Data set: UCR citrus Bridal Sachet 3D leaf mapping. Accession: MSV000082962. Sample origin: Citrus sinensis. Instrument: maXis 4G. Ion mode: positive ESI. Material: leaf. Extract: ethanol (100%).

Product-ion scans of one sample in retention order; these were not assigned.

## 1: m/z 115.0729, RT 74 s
86.0547 5
90.9426 4
97.0599 36
115.0726 100

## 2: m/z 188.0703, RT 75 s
107.0003 14
117.0508 9
118.0622 10
144.0763 11
146.0573 41
146.9652 11
153.0914 10
163.9362 9
170.1148 11
188.0670 100

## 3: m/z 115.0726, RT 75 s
90.9415 8
97.0613 69
98.0659 6
100.9402 5
113.0350 4
115.0721 100

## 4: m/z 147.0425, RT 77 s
91.0325 8
91.0521 16
113.9611 10
119.0417 33
120.0493 13
129.0939 6
134.9911 7
147.0414 100

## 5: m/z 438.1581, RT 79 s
130.0442 21
131.0439 20
147.0393 18
189.0355 27
215.0489 28
233.0563 26
275.1117 100
287.0688 19
362.0986 23
438.1645 89

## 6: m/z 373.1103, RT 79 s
89.0558 14
145.0244 18
147.0444 62
151.1177 14
191.0717 13
215.9976 16
217.0510 16
327.1320 15
371.1670 42
373.1136 100

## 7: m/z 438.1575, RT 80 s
130.0332 11
189.0325 13
197.0088 9
215.0557 8
217.1089 16
275.1094 100
362.1080 10
379.1670 19
389.0360 8
422.1471 8

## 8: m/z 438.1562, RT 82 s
170.0623 21
189.0331 34
215.0482 37
224.0410 16
233.0608 37
261.0570 17
287.0706 13
291.0999 19
362.1040 16
438.1598 100

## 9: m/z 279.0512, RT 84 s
101.0680 18
103.0378 16
105.0285 100
159.0271 10
173.1008 9
177.0562 20
185.0700 11
210.0264 10
263.0892 27
279.0486 17

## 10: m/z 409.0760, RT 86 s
149.0506 12
162.0558 17
163.0565 13
177.0555 76
233.0274 59
259.1145 16
365.0806 11
407.1610 12
407.1923 22
409.0788 100

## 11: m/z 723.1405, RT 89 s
145.0251 26
177.0545 62
199.0379 15
233.0267 23
337.0535 30
337.0954 9
338.0552 10
406.1669 14
409.0775 100
410.0808 27

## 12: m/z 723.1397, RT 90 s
145.0252 8
171.1426 8
177.0546 43
178.0544 13
199.0377 17
233.0253 29
259.1077 11
337.0544 29
409.0764 100
410.0776 16

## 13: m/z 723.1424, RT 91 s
145.0255 13
177.0545 88
178.0575 13
199.0377 21
233.0274 24
259.1134 12
337.0526 41
406.1697 8
409.0757 100
410.0823 24

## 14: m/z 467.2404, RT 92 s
121.0601 3
156.0840 3
160.0734 14
177.0468 3
227.0947 4
289.1298 3
291.0373 3
334.0560 3
465.2379 3
467.2416 100

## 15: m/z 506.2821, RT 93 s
89.0553 10
133.0818 12
177.1109 7
327.2028 100
328.2069 20
329.2094 4
504.2278 4
506.2809 32

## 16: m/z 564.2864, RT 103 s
89.0547 17
133.0829 27
177.0520 100
291.0335 37
314.0765 26
385.2102 47
386.2090 49
433.1081 20
561.2426 19
564.2897 66

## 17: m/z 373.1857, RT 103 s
103.0331 8
157.9746 8
177.0536 11
177.1149 11
193.1221 8
201.0763 7
296.0755 9
345.1050 8
371.1695 16
373.1829 100

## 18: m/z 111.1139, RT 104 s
81.0651 8
83.0597 6
83.0742 10
87.0002 6
88.0061 10
96.0053 16
96.0653 8
97.0071 9
105.0129 11
111.1140 100

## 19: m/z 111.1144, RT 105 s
83.0810 12
87.0005 11
93.0153 12
96.0055 54
98.9898 9
111.1155 100

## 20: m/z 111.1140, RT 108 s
83.0837 4
86.9974 17
96.0047 5
99.9427 6
111.1147 100

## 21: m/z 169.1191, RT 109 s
111.0772 9
133.0841 6
153.0871 6
169.1193 100

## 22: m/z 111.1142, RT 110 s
83.0804 6
86.9989 12
96.0060 8
106.0115 8
111.1124 100

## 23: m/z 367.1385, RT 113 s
102.0647 13
126.9928 13
145.0281 14
169.1586 17
171.0656 14
177.0609 24
263.1241 31
287.0698 14
304.0525 14
367.1425 100

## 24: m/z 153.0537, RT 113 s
93.0273 8
121.0274 26
125.0571 24
134.9402 10
135.1162 18
153.0573 100

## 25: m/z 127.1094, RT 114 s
84.9536 4
109.0284 10
109.0978 100
110.1014 6
112.0494 6
127.1101 48

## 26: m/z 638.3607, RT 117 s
89.0550 26
133.0823 28
177.1075 8
372.2353 7
459.2818 100
460.2817 16
460.3018 17
481.2608 7
636.3132 14
638.3691 80

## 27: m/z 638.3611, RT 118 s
89.0552 20
147.0359 8
177.0471 8
207.1381 9
371.2340 9
387.1269 7
459.2812 39
460.2832 15
636.3081 16
638.3647 100

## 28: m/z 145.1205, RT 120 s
109.0976 95
110.1048 3
127.0846 4
127.1102 100
128.1116 5
140.0319 2
145.1222 21

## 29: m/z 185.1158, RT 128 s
90.9456 8
93.0683 9
112.9532 14
117.0670 10
125.0920 8
142.9602 15
148.9801 9
151.1144 7
163.0553 9
185.1162 100

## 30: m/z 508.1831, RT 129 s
177.0524 38
178.0571 13
188.0691 24
189.0784 17
242.1148 62
260.1321 42
261.1040 12
326.1403 62
327.1451 12
508.1852 100

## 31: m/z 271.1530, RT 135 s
166.9819 3
199.0691 2
212.0826 3
224.0976 3
229.0722 5
247.0845 9
248.0855 4
252.8023 3
263.0139 3
271.1518 100

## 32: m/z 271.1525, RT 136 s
107.9469 2
123.1158 3
187.0022 3
201.0802 3
209.0005 3
211.0747 3
247.0832 8
248.0849 3
254.1792 2
271.1558 100

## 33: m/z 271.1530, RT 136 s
99.0796 4
163.0489 4
179.0313 3
179.0697 3
228.0315 3
229.0741 3
230.0834 10
251.0603 3
261.0281 3
271.1546 100

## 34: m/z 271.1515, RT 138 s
147.0758 2
182.9025 2
199.0238 3
229.0738 2
247.0384 3
247.0886 2
249.1192 2
253.0930 2
267.0166 2
271.1527 100

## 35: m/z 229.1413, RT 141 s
87.0026 10
146.0405 15
163.9415 10
170.0930 10
174.9566 13
176.1072 10
185.0902 10
192.1399 10
211.1306 23
229.1413 100

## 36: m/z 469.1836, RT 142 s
109.0227 29
191.0809 100
225.1521 23
262.0519 20
307.1316 62
325.1394 73
389.1592 27
433.1668 21
451.1678 84
452.1826 22

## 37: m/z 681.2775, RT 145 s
206.0791 16
259.1082 70
283.1111 12
301.1190 82
313.1140 12
319.1305 61
320.1318 24
325.1238 14
337.1396 100
338.1401 21

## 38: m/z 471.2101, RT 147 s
109.0201 6
127.0353 7
160.0736 22
179.1438 6
207.1367 7
227.1862 6
437.2344 8
469.1747 8
469.2363 7
471.2160 100

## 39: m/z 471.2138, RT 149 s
81.0642 11
127.0370 15
160.0791 15
206.0787 12
209.1550 14
271.1632 11
287.1393 11
301.1258 12
469.2485 15
471.2142 100

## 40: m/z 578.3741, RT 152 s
143.0663 24
160.0707 55
175.1040 23
204.0694 28
207.0646 24
273.0757 67
313.0731 100
434.1253 23
561.3431 25
578.3729 71

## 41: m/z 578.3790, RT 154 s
85.0257 6
153.0158 6
271.0612 100
272.0624 21
273.0740 25
313.0681 9
433.1140 49
434.1232 7
576.2963 7
578.3735 24

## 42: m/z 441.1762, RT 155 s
93.0665 3
193.1180 2
287.0411 3
289.0559 15
355.1704 3
397.1869 13
423.1766 4
435.2218 3
439.1485 4
441.1763 100

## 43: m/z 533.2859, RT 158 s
107.0809 7
133.0861 6
160.0749 8
303.2334 7
307.0634 7
321.2434 10
367.1236 9
517.3207 22
531.2705 6
533.2862 100

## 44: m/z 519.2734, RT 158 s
89.0549 32
147.0983 37
167.1074 45
271.0596 33
283.0539 33
313.0729 62
314.0812 39
361.0939 41
475.1260 36
519.2742 100

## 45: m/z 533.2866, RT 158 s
123.1114 4
160.0736 11
178.0483 4
205.1373 5
206.0443 4
367.1253 3
470.2162 4
471.2298 3
517.3240 7
533.2860 100

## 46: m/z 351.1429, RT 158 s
85.0248 7
109.0262 9
195.9969 7
243.0686 11
247.1351 65
248.1548 7
265.1406 30
271.0617 16
318.0656 8
351.1436 100

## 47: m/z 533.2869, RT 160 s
89.0555 6
103.0724 20
160.0734 15
161.1292 7
177.1062 8
303.0858 7
335.0953 7
517.3228 24
518.3215 9
533.2876 100

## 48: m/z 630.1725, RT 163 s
85.0237 10
177.0540 10
303.0882 100
304.0930 17
431.1342 11
449.1422 18
465.1438 30
476.1161 25
627.3536 19
630.1758 20

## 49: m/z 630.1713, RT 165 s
129.0524 15
147.0645 13
153.0163 18
303.0876 100
304.0912 19
449.1454 21
465.1375 16
476.1163 25
627.3590 18
630.1733 13

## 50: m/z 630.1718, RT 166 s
85.0253 12
147.0628 14
153.0146 17
303.0866 100
304.0906 19
449.1465 16
465.1421 21
476.1156 28
627.3625 9
630.1741 24

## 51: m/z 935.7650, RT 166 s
301.0736 15
303.0876 100
304.0927 15
377.0541 21
449.1443 13
465.1442 12
609.1877 14
630.1697 36
630.6691 18
667.1562 25

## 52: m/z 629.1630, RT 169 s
178.0545 19
207.0679 19
286.0556 29
301.0688 100
303.0890 59
304.0914 19
463.1125 27
465.1462 22
609.1915 20
627.3601 92

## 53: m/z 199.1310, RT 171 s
122.0657 6
123.0785 5
137.0855 8
174.9724 5
176.9819 9
183.1358 12
183.1514 14
199.1308 100

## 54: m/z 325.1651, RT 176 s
80.0525 15
83.0455 17
117.0885 25
177.1263 25
205.1250 43
206.1243 20
223.1307 18
241.1428 32
309.2333 15
325.1631 100

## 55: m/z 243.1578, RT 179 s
165.0919 8
187.1015 11
226.1835 5
227.1304 14
241.1296 12
243.1593 100

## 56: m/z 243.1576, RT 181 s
221.0738 6
243.1586 100

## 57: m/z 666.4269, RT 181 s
133.0830 10
177.1153 8
207.0628 13
265.1732 9
337.1417 9
615.2455 15
647.2848 18
649.3984 13
650.3998 10
666.4323 100

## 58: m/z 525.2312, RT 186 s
145.0974 7
180.0649 6
201.1700 6
207.0692 10
253.1053 6
285.1607 7
289.0358 7
481.2418 16
523.2197 6
525.2345 100

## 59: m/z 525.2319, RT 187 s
133.0925 10
278.1862 9
285.1694 13
287.0442 8
289.0426 11
386.1170 9
463.2254 8
481.2375 13
523.2651 9
525.2347 100

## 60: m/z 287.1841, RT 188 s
135.0409 8
164.1028 8
171.0229 10
177.0555 8
207.0521 11
212.1371 10
218.1121 7
241.0190 7
285.1737 9
287.1823 100
